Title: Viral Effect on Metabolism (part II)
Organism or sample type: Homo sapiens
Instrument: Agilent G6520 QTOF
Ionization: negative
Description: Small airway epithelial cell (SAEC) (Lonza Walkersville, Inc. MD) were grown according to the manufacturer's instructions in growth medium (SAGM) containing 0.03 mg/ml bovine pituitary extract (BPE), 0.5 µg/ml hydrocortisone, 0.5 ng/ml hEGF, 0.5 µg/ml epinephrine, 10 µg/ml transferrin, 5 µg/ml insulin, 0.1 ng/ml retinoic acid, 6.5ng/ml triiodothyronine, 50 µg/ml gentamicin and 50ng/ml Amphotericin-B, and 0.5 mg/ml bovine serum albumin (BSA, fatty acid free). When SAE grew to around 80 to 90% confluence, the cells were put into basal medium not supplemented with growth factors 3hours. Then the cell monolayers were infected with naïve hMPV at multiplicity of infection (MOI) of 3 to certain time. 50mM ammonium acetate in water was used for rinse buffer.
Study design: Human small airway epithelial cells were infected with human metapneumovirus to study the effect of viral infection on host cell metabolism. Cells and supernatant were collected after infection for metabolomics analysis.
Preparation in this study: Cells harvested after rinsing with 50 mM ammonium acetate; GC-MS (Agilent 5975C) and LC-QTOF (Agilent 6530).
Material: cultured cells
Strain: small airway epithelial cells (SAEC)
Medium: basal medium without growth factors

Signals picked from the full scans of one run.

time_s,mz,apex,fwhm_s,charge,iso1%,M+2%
627,603.136,1.1e4,36,-,-,-
627,601.155,7.1e3,35,-,-,-
627,402.098,4.1e3,42,-,-,-
628,864.219,4.0e3,32,-,-,-
629,450.164,4.9e3,44,-,-,-
630,261.071,8.9e3,42,1,18,-
630,235.076,7.6e3,46,-,-,-
630,342.079,4.9e3,41,-,-,-
630,685.137,4.4e3,35,-,-,-
631,260.076,1.6e4,41,-,-,-
632,541.136,1.6e4,37,1,23,-
632,275.048,3.9e3,49,-,-,-
633,625.117,1.4e4,38,-,-,-
634,449.162,2.0e4,44,-,-,-
634,257.055,1.1e4,51,1,14,-
635,381.067,7.6e3,41,-,-,-
636,299.065,2.3e4,44,-,-,-
637,647.099,9.4e3,36,1,24,16
637,731.082,3.9e3,34,1,31,-
637,689.398,3.7e3,38,-,-,-
638,365.036,2.4e4,41,1,13,8
638,447.039,5.5e3,41,-,-,-
641,405.029,1.2e4,25,1,15,-
641,142.020,4.8e3,121,-,-,-
642,471.001,9.6e3,20,1,15,10
642,576.965,5.0e3,18,-,-,-
643,510.993,5.4e3,19,1,18,17
646,129.039,7.6e3,50,-,-,-
646,223.020,4.0e3,104,-,-,-
647,204.969,6.2e3,55,-,-,-
648,150.017,1.0e4,23,-,-,-
648,328.983,6.8e3,47,-,-,-
649,128.035,1.0e5,54,-,-,-
649,181.007,7.0e3,85,-,-,-
649,270.942,6.2e3,48,-,-,-
649,352.944,4.0e3,38,-,-,-
650,246.981,1.3e4,58,1,9,-
650,286.972,5.7e3,46,-,-,-
652,176.983,1.2e4,128,-,-,-
652,340.106,8.5e3,22,-,-,-
